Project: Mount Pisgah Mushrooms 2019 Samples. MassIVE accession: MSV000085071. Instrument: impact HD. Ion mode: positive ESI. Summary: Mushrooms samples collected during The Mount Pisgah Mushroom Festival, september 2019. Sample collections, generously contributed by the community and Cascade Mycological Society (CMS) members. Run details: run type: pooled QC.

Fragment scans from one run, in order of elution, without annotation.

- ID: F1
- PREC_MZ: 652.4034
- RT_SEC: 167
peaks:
70.032 (2) | 147.053 (9) | 169.113 (16) | 170.114 (1) | 185.146 (8) | 197.110 (10) |
198.111 (1) | 213.142 (13) | 227.086 (4) | 244.114 (100) | 245.117 (14) | 310.201 (13) |
311.204 (4) | 381.284 (2) | 409.275 (5) | 440.245 (13) | 441.249 (4) | 652.406 (2)

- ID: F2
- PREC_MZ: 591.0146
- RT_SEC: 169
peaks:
155.989 (4) | 285.008 (3) | 287.005 (1) | 306.991 (100) | 307.994 (13) | 308.988 (31) |
309.991 (3) | 322.958 (1) | 325.002 (3) | 358.980 (2) | 376.991 (1)

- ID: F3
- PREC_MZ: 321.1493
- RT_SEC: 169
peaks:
134.072 (8) | 144.058 (20) | 158.038 (4) | 162.069 (12) | 172.055 (100) | 173.057 (9) |
249.123 (8) | 263.104 (6) | 264.110 (4) | 275.141 (3) | 277.120 (7) | 278.128 (7) |
288.113 (4) | 293.156 (10) | 304.142 (3) | 306.123 (18) | 307.131 (3) | 321.149 (43)

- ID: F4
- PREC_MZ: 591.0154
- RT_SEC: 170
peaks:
108.015 (2) | 155.988 (2) | 156.993 (2) | 285.012 (5) | 286.132 (2) | 288.021 (2) |
306.991 (100) | 307.993 (13) | 308.989 (31) | 309.987 (3) | 324.999 (4) | 326.997 (2) |
340.966 (2) | 358.987 (4) | 376.989 (4) | 470.967 (2)

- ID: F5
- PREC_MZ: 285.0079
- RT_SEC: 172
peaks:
65.008 (6) | 80.019 (2) | 92.021 (65) | 93.024 (4) | 98.069 (1) | 108.017 (100) |
109.021 (6) | 110.033 (7) | 120.029 (1) | 129.992 (13) | 131.990 (6) | 155.989 (69) |
156.991 (4) | 157.987 (3) | 178.114 (2) | 219.026 (1) | 223.145 (1) | 285.006 (1)

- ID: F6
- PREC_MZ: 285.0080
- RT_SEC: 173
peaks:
92.021 (63) | 93.024 (5) | 108.018 (100) | 109.021 (3) | 110.041 (6) | 111.037 (4) |
116.046 (3) | 129.993 (8) | 155.989 (55) | 156.992 (7) | 170.086 (3) | 223.139 (3)

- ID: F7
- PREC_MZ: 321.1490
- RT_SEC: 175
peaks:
134.072 (12) | 144.058 (27) | 145.060 (3) | 158.038 (5) | 162.070 (14) | 172.055 (100) |
173.058 (11) | 249.088 (3) | 249.123 (6) | 263.104 (2) | 264.111 (4) | 275.140 (4) |
277.122 (3) | 278.127 (3) | 293.151 (5) | 303.137 (4) | 306.125 (2) | 321.149 (31)

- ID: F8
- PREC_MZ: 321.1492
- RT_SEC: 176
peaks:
134.073 (14) | 144.058 (32) | 150.068 (2) | 158.038 (6) | 162.070 (15) | 163.075 (3) |
172.055 (100) | 173.058 (8) | 249.086 (2) | 249.123 (7) | 264.112 (4) | 275.142 (4) |
277.122 (5) | 278.127 (5) | 293.153 (5) | 303.139 (3) | 306.125 (2) | 321.149 (31)

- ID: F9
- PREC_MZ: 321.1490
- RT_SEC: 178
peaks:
130.981 (3) | 134.072 (9) | 144.058 (23) | 158.037 (5) | 159.050 (3) | 162.069 (10) |
172.055 (100) | 173.058 (6) | 241.060 (3) | 249.123 (5) | 251.141 (3) | 259.110 (3) |
264.111 (4) | 275.142 (4) | 277.121 (6) | 278.125 (5) | 293.153 (5) | 321.148 (31)

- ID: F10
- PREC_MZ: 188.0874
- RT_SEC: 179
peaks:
105.043 (4) | 117.031 (4) | 130.043 (7) | 132.055 (4) | 142.047 (6) | 143.048 (11) |
144.058 (34) | 145.065 (7) | 146.036 (6) | 154.043 (3) | 158.039 (36) | 158.077 (44) |
159.049 (4) | 160.054 (8) | 172.055 (100) | 173.062 (33) | 175.043 (3) | 188.086 (6)

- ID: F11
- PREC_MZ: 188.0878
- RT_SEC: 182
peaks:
84.051 (3) | 115.027 (3) | 117.033 (3) | 128.023 (2) | 130.041 (7) | 132.056 (4) |
143.050 (9) | 144.058 (31) | 145.063 (6) | 147.046 (3) | 157.066 (5) | 158.039 (29) |
158.074 (46) | 160.052 (2) | 172.055 (100) | 173.062 (47) | 174.066 (6) | 188.086 (6)

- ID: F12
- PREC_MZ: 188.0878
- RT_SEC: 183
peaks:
84.933 (2) | 116.036 (2) | 117.031 (3) | 130.042 (3) | 132.057 (1) | 143.050 (8) |
144.058 (21) | 145.063 (4) | 154.042 (2) | 156.057 (2) | 157.068 (4) | 158.037 (18) |
158.075 (24) | 159.044 (2) | 159.076 (2) | 172.055 (100) | 173.062 (33) | 174.066 (2)

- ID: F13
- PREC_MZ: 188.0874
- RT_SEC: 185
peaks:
84.052 (2) | 84.930 (2) | 115.029 (2) | 118.040 (2) | 130.040 (5) | 132.056 (3) |
143.049 (8) | 144.058 (36) | 145.062 (7) | 146.038 (3) | 157.068 (3) | 158.038 (28) |
158.074 (26) | 159.042 (2) | 160.052 (2) | 172.055 (100) | 173.062 (25) | 188.085 (4)

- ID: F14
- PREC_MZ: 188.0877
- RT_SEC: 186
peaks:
84.050 (2) | 84.930 (4) | 115.028 (4) | 117.031 (4) | 130.041 (7) | 132.056 (2) |
143.049 (10) | 144.058 (25) | 145.067 (2) | 157.065 (2) | 158.039 (31) | 158.075 (31) |
159.041 (3) | 159.077 (4) | 160.053 (2) | 172.055 (100) | 173.062 (26) | 188.089 (3)

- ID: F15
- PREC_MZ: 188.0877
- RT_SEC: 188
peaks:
84.052 (3) | 84.930 (2) | 91.025 (2) | 130.041 (7) | 132.055 (2) | 142.044 (2) |
143.049 (10) | 144.058 (31) | 145.063 (4) | 157.066 (5) | 158.038 (27) | 158.074 (35) |
159.042 (2) | 160.054 (2) | 172.055 (100) | 173.062 (32) | 174.065 (2) | 188.089 (4)

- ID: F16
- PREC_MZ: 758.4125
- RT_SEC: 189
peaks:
171.093 (3) | 199.091 (7) | 217.117 (18) | 227.087 (19) | 228.087 (5) | 245.113 (10) |
247.116 (4) | 268.153 (10) | 273.147 (3) | 326.159 (7) | 344.172 (100) | 345.175 (14) |
387.232 (3) | 491.243 (8) | 588.303 (32) | 589.306 (12) | 659.338 (4) | 758.409 (8)

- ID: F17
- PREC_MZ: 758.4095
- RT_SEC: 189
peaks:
140.044 (5) | 199.088 (8) | 217.116 (19) | 227.087 (26) | 228.085 (7) | 245.113 (19) |
247.114 (9) | 268.151 (9) | 344.172 (100) | 345.176 (11) | 346.177 (7) | 387.232 (8) |
471.215 (7) | 491.246 (5) | 588.302 (24) | 589.307 (12) | 659.346 (5) | 758.411 (8)

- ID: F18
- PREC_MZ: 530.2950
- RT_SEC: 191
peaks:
70.033 (8) | 120.056 (7) | 127.062 (30) | 155.059 (47) | 156.063 (4) | 183.130 (4) |
217.116 (5) | 229.139 (100) | 230.142 (13) | 256.128 (3) | 274.145 (2) | 284.126 (9) |
285.131 (2) | 302.138 (5) | 303.143 (2) | 376.216 (4) | 399.196 (2) | 530.293 (2)

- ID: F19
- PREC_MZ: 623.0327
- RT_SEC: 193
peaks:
269.923 (5) | 289.930 (7) | 290.915 (5) | 331.944 (10) | 351.951 (9) | 353.948 (4) |
393.963 (24) | 395.960 (4) | 413.969 (15) | 415.965 (14) | 455.982 (19) | 457.979 (5) |
475.989 (22) | 477.984 (35) | 540.003 (97) | 541.005 (11) | 558.015 (34) | 623.032 (100)

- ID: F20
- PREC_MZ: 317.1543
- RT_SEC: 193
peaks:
143.048 (8) | 144.058 (43) | 146.076 (9) | 156.994 (7) | 172.054 (31) | 173.060 (10) |
257.095 (12) | 258.103 (8) | 270.109 (9) | 271.115 (9) | 272.117 (23) | 284.118 (17) |
285.126 (13) | 286.130 (9) | 287.104 (8) | 287.142 (100) | 288.137 (8) | 299.142 (26)

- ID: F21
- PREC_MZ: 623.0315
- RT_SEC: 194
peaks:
269.923 (4) | 289.933 (6) | 290.916 (5) | 329.949 (4) | 331.944 (10) | 351.951 (9) |
393.964 (22) | 413.970 (12) | 415.966 (15) | 455.983 (18) | 457.980 (6) | 475.991 (20) |
477.985 (31) | 540.004 (90) | 541.006 (11) | 558.015 (32) | 623.031 (100)

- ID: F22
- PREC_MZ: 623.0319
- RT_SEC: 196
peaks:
125.967 (4) | 289.931 (7) | 290.915 (5) | 331.946 (10) | 351.950 (7) | 353.948 (5) |
393.963 (22) | 395.963 (6) | 413.969 (13) | 415.966 (17) | 455.982 (19) | 457.979 (5) |
475.990 (23) | 477.984 (40) | 540.004 (100) | 541.004 (11) | 558.015 (29) | 623.032 (96)

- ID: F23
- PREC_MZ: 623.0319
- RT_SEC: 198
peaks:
289.931 (6) | 290.916 (4) | 331.943 (11) | 351.950 (8) | 353.945 (4) | 393.964 (16) |
413.969 (13) | 415.965 (11) | 455.983 (16) | 457.979 (5) | 475.988 (19) | 477.985 (33) |
540.005 (93) | 541.007 (9) | 558.015 (29) | 623.032 (100)

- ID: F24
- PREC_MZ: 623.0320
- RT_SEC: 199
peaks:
289.931 (6) | 331.943 (12) | 351.951 (7) | 373.952 (5) | 393.964 (21) | 413.971 (13) |
415.966 (13) | 416.954 (4) | 455.982 (14) | 457.977 (5) | 475.987 (18) | 477.985 (35) |
540.004 (100) | 541.007 (10) | 558.016 (27) | 623.032 (96)

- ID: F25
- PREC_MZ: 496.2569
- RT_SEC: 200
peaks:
146.073 (16) | 172.055 (66) | 173.058 (18) | 273.122 (13) | 291.138 (13) | 301.123 (16) |
303.136 (20) | 333.055 (29) | 398.156 (23) | 400.168 (15) | 420.195 (12) | 428.207 (100) |
429.209 (28) | 444.201 (15) | 446.216 (45) | 447.217 (25) | 464.225 (12) | 478.245 (20)

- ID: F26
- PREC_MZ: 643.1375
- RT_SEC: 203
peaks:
134.984 (3) | 175.012 (4) | 185.085 (3) | 333.052 (100) | 334.058 (13) | 335.053 (6) |
345.148 (2) | 355.032 (5) | 359.131 (3) | 387.049 (3) | 453.207 (3) | 602.019 (4)

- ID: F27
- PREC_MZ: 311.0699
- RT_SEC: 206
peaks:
92.021 (19) | 108.018 (35) | 125.034 (4) | 127.025 (4) | 141.028 (8) | 154.040 (16) |
155.046 (4) | 155.989 (34) | 156.055 (100) | 157.059 (6) | 164.966 (3) | 173.038 (4) |
218.007 (11) | 230.066 (8) | 238.071 (3) | 245.089 (13) | 251.111 (4) | 311.068 (17)

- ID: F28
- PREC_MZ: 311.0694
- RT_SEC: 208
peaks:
92.021 (16) | 95.055 (4) | 108.017 (30) | 141.032 (4) | 154.042 (8) | 155.045 (8) |
155.990 (26) | 156.054 (100) | 157.063 (4) | 159.018 (5) | 173.040 (18) | 218.003 (6) |
230.060 (8) | 238.070 (7) | 245.089 (14) | 251.104 (4) | 271.112 (4) | 311.070 (17)

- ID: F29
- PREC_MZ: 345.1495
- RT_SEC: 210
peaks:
144.058 (4) | 159.042 (4) | 168.059 (4) | 185.064 (7) | 186.036 (6) | 186.068 (6) |
214.069 (10) | 270.062 (100) | 271.067 (20) | 285.121 (4) | 288.074 (6) | 298.058 (55) |
299.060 (8) | 316.070 (44) | 317.071 (7) | 318.078 (4) | 327.137 (14) | 345.148 (34)

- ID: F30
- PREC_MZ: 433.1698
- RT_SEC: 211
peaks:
144.057 (4) | 145.062 (2) | 158.075 (2) | 168.059 (4) | 172.055 (10) | 258.108 (2) |
270.101 (1) | 271.106 (1) | 282.102 (2) | 283.113 (3) | 284.118 (35) | 285.121 (9) |
287.142 (4) | 288.146 (2) | 297.130 (1) | 299.142 (100) | 300.144 (28) | 301.148 (2)

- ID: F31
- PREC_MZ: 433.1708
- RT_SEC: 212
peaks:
144.057 (6) | 158.076 (6) | 168.059 (4) | 172.056 (11) | 180.958 (3) | 185.082 (4) |
186.084 (3) | 243.086 (3) | 269.085 (3) | 270.094 (3) | 283.112 (3) | 284.118 (33) |
285.120 (10) | 298.145 (3) | 299.142 (100) | 300.142 (18) | 301.148 (5) | 433.176 (3)

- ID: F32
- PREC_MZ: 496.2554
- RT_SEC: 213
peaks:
144.058 (17) | 146.074 (17) | 172.055 (100) | 273.125 (18) | 277.115 (12) | 291.136 (20) |
303.134 (21) | 321.147 (14) | 327.139 (12) | 345.153 (12) | 402.191 (16) | 420.199 (13) |
428.212 (25) | 429.214 (17) | 446.216 (48) | 447.225 (22) | 478.240 (26) | 479.248 (15)

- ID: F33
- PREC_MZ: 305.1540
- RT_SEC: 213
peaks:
132.057 (15) | 144.056 (16) | 146.072 (9) | 158.076 (7) | 168.060 (16) | 182.075 (13) |
233.091 (33) | 245.103 (15) | 246.104 (7) | 247.107 (43) | 248.116 (39) | 249.124 (14) |
260.126 (10) | 261.122 (14) | 262.132 (21) | 276.112 (14) | 277.155 (100) | 278.160 (17)

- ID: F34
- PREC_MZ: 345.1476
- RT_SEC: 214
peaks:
84.050 (5) | 124.015 (4) | 144.058 (4) | 158.074 (3) | 167.051 (5) | 195.045 (3) |
198.076 (3) | 277.157 (9) | 278.163 (3) | 285.125 (5) | 297.125 (4) | 299.113 (3) |
314.133 (3) | 315.139 (3) | 327.137 (68) | 328.139 (18) | 343.128 (3) | 345.147 (100)

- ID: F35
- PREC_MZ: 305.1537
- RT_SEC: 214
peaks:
132.058 (16) | 144.058 (18) | 168.059 (23) | 207.085 (9) | 231.090 (15) | 233.091 (34) |
234.098 (14) | 245.104 (13) | 247.108 (38) | 248.115 (24) | 249.123 (26) | 260.127 (12) |
261.127 (15) | 262.131 (28) | 276.108 (17) | 277.157 (100) | 278.163 (11) | 290.128 (14)

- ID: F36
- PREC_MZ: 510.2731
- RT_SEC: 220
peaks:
144.058 (16) | 158.074 (15) | 274.130 (20) | 277.121 (63) | 278.125 (16) | 286.133 (14) |
291.138 (24) | 301.123 (23) | 303.136 (26) | 362.132 (12) | 402.188 (13) | 413.184 (12) |
428.204 (100) | 429.209 (30) | 446.217 (51) | 447.220 (23) | 478.245 (36) | 479.249 (14)

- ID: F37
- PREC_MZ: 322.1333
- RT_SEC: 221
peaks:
130.977 (5) | 142.040 (7) | 144.056 (5) | 145.066 (6) | 156.059 (13) | 157.067 (100) |
158.073 (39) | 172.057 (11) | 181.046 (4) | 182.079 (4) | 184.056 (15) | 185.064 (84) |
186.067 (14) | 218.077 (4) | 238.105 (4) | 276.123 (4) | 287.142 (5) | 294.137 (5)

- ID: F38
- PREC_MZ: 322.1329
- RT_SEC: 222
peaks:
143.048 (3) | 144.058 (7) | 145.064 (3) | 156.059 (18) | 157.066 (100) | 158.073 (30) |
159.076 (3) | 184.055 (4) | 185.064 (64) | 186.066 (6) | 194.082 (4) | 209.104 (3) |
210.107 (4) | 236.091 (3) | 237.093 (3) | 252.150 (3) | 263.110 (3) | 266.137 (3)

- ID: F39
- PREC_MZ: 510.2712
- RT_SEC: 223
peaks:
158.074 (12) | 188.088 (34) | 273.125 (12) | 277.121 (57) | 278.124 (14) | 291.135 (15) |
301.126 (23) | 303.137 (25) | 362.127 (13) | 399.164 (13) | 402.188 (17) | 413.185 (17) |
428.206 (100) | 429.211 (38) | 446.219 (41) | 447.217 (21) | 478.244 (46) | 479.248 (14)

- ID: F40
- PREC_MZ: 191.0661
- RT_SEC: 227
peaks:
115.027 (3) | 144.080 (1) | 152.040 (3) | 160.053 (1) | 163.030 (1) | 165.049 (31) |
166.032 (1) | 166.052 (2) | 176.041 (1) | 178.057 (6) | 188.043 (2) | 189.051 (50) |
191.066 (100)

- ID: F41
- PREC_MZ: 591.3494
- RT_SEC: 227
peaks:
91.025 (2) | 105.042 (3) | 117.044 (2) | 155.062 (1) | 191.066 (3) | 233.116 (18) |
234.121 (3) | 278.177 (100) | 279.180 (26) | 280.184 (2)

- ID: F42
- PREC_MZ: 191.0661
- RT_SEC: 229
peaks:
84.050 (3) | 91.022 (3) | 115.029 (4) | 132.056 (3) | 135.019 (3) | 144.078 (6) |
147.046 (2) | 147.068 (2) | 162.069 (3) | 165.049 (29) | 175.047 (4) | 178.057 (7) |
188.042 (2) | 189.051 (47) | 191.067 (100)

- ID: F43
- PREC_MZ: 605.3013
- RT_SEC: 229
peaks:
91.024 (1) | 105.043 (2) | 117.043 (2) | 144.058 (1) | 155.062 (1) | 174.978 (1) |
179.064 (1) | 191.064 (2) | 205.077 (1) | 207.100 (1) | 233.116 (14) | 234.119 (4) |
278.177 (100) | 279.181 (20) | 280.187 (1) | 299.138 (2) | 315.136 (1) | 350.092 (3)

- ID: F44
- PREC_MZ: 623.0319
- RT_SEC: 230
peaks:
289.931 (5) | 331.943 (8) | 351.951 (6) | 353.948 (5) | 393.966 (14) | 413.970 (11) |
415.965 (12) | 455.984 (14) | 457.978 (5) | 475.990 (17) | 477.985 (32) | 540.004 (90) |
541.005 (7) | 558.015 (26) | 623.031 (100)

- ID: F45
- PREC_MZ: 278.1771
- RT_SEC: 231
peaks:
91.025 (46) | 105.042 (61) | 117.044 (64) | 129.045 (23) | 155.063 (41) | 178.057 (30) |
179.065 (38) | 191.066 (100) | 192.072 (25) | 193.081 (15) | 203.068 (25) | 204.074 (28) |
205.083 (54) | 218.092 (72) | 219.096 (11) | 233.117 (81) | 234.119 (13) | 278.177 (43)

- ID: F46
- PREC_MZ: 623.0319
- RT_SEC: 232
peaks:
269.924 (4) | 287.935 (4) | 289.931 (4) | 331.946 (6) | 351.951 (7) | 393.964 (15) |
413.971 (11) | 415.966 (10) | 455.984 (17) | 457.981 (7) | 475.990 (17) | 477.984 (34) |
540.004 (85) | 541.008 (7) | 558.015 (26) | 623.032 (100)

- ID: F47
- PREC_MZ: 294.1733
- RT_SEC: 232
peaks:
91.025 (27) | 105.042 (29) | 117.043 (24) | 118.050 (12) | 129.043 (13) | 155.061 (16) |
178.055 (10) | 179.065 (15) | 191.067 (100) | 192.074 (24) | 204.076 (17) | 205.083 (27) |
217.085 (8) | 218.089 (21) | 219.095 (10) | 231.095 (13) | 233.115 (75) | 234.119 (12)

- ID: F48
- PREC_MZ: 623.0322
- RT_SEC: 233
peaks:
289.930 (6) | 311.935 (5) | 331.944 (11) | 351.951 (10) | 353.945 (6) | 373.956 (4) |
393.963 (20) | 395.959 (4) | 413.972 (13) | 415.966 (14) | 455.981 (18) | 457.980 (7) |
475.991 (18) | 477.984 (32) | 540.004 (100) | 541.009 (10) | 558.013 (26) | 623.031 (96)

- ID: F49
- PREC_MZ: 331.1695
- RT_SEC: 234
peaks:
144.059 (5) | 158.076 (9) | 168.050 (3) | 179.811 (3) | 267.098 (3) | 270.102 (8) |
271.107 (12) | 283.109 (9) | 284.082 (13) | 284.119 (55) | 285.122 (18) | 286.131 (4) |
297.131 (4) | 298.093 (9) | 299.112 (5) | 299.143 (100) | 300.143 (27) | 301.161 (6)

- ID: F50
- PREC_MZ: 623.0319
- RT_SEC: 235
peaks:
269.925 (5) | 289.931 (5) | 291.927 (4) | 331.943 (11) | 351.950 (8) | 353.949 (5) |
393.964 (22) | 395.961 (4) | 413.970 (12) | 415.966 (12) | 455.981 (17) | 457.979 (6) |
475.990 (21) | 477.985 (35) | 540.003 (100) | 541.008 (10) | 558.015 (30) | 623.032 (95)

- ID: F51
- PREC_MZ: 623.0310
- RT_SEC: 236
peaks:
269.923 (5) | 289.933 (7) | 331.943 (11) | 351.951 (8) | 373.956 (5) | 393.964 (21) |
395.960 (4) | 413.971 (12) | 415.966 (14) | 455.983 (17) | 457.980 (6) | 475.990 (21) |
477.986 (35) | 478.978 (5) | 540.004 (90) | 541.008 (9) | 558.014 (28) | 623.032 (100)

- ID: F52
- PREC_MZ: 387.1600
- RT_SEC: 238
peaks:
158.072 (5) | 198.040 (10) | 199.041 (100) | 200.050 (55) | 257.098 (8) | 324.071 (5) |
387.159 (21)

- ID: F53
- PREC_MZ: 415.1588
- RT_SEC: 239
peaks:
144.057 (8) | 156.059 (5) | 172.054 (5) | 200.987 (3) | 269.095 (4) | 271.109 (4) |
284.119 (55) | 285.122 (8) | 286.109 (3) | 287.141 (5) | 288.148 (3) | 298.139 (5) |
299.141 (100) | 300.147 (27) | 315.144 (4) | 325.129 (3)

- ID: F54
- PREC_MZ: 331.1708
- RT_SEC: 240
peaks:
144.058 (6) | 158.074 (3) | 168.061 (6) | 258.114 (3) | 269.091 (7) | 270.102 (6) |
271.107 (9) | 283.114 (7) | 284.082 (8) | 284.118 (63) | 285.123 (21) | 286.133 (10) |
297.128 (3) | 298.135 (7) | 299.141 (100) | 300.143 (20) | 301.152 (5) | 331.171 (8)

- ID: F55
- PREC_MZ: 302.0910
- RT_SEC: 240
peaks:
145.078 (2) | 159.061 (2) | 172.056 (10) | 200.055 (3) | 256.046 (100) | 257.052 (12) |
274.059 (20) | 275.061 (2) | 285.120 (3) | 300.143 (4)

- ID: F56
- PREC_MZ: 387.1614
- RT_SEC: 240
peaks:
158.074 (4) | 169.995 (4) | 182.040 (6) | 198.032 (12) | 199.042 (100) | 200.049 (37) |
210.069 (5) | 247.106 (5) | 260.022 (4) | 324.072 (4) | 325.081 (5) | 387.162 (20)

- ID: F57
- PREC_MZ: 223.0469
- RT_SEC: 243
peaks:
73.014 (3) | 91.028 (3) | 132.991 (3) | 151.000 (6) | 151.115 (4) | 162.947 (3) |
169.014 (6) | 178.943 (4) | 189.003 (5) | 190.982 (79) | 191.982 (11) | 192.978 (6) |
196.956 (4) | 207.014 (94) | 208.014 (12) | 208.994 (100) | 209.993 (10) | 210.994 (7)

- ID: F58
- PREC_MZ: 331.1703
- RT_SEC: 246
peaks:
144.056 (3) | 168.060 (5) | 243.088 (1) | 258.112 (2) | 269.094 (8) | 270.100 (6) |
271.110 (6) | 282.113 (2) | 283.110 (8) | 284.118 (53) | 285.124 (17) | 286.132 (6) |
297.126 (4) | 298.134 (8) | 299.142 (100) | 300.146 (18) | 301.153 (3) | 331.169 (3)

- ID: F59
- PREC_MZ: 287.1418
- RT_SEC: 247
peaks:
144.057 (10) | 158.075 (2) | 184.092 (9) | 185.092 (2) | 212.091 (18) | 213.093 (2) |
231.087 (3) | 256.085 (2) | 257.092 (12) | 258.098 (6) | 268.084 (100) | 269.086 (22) |
270.090 (3) | 271.110 (14) | 272.116 (13) | 273.118 (4) | 285.127 (3) | 287.141 (25)

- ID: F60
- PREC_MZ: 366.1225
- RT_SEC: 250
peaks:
268.084 (25) | 269.076 (6) | 270.093 (4) | 322.095 (26) | 323.097 (58) | 324.100 (4) |
328.094 (6) | 329.100 (5) | 338.090 (4) | 364.213 (4) | 366.122 (100)
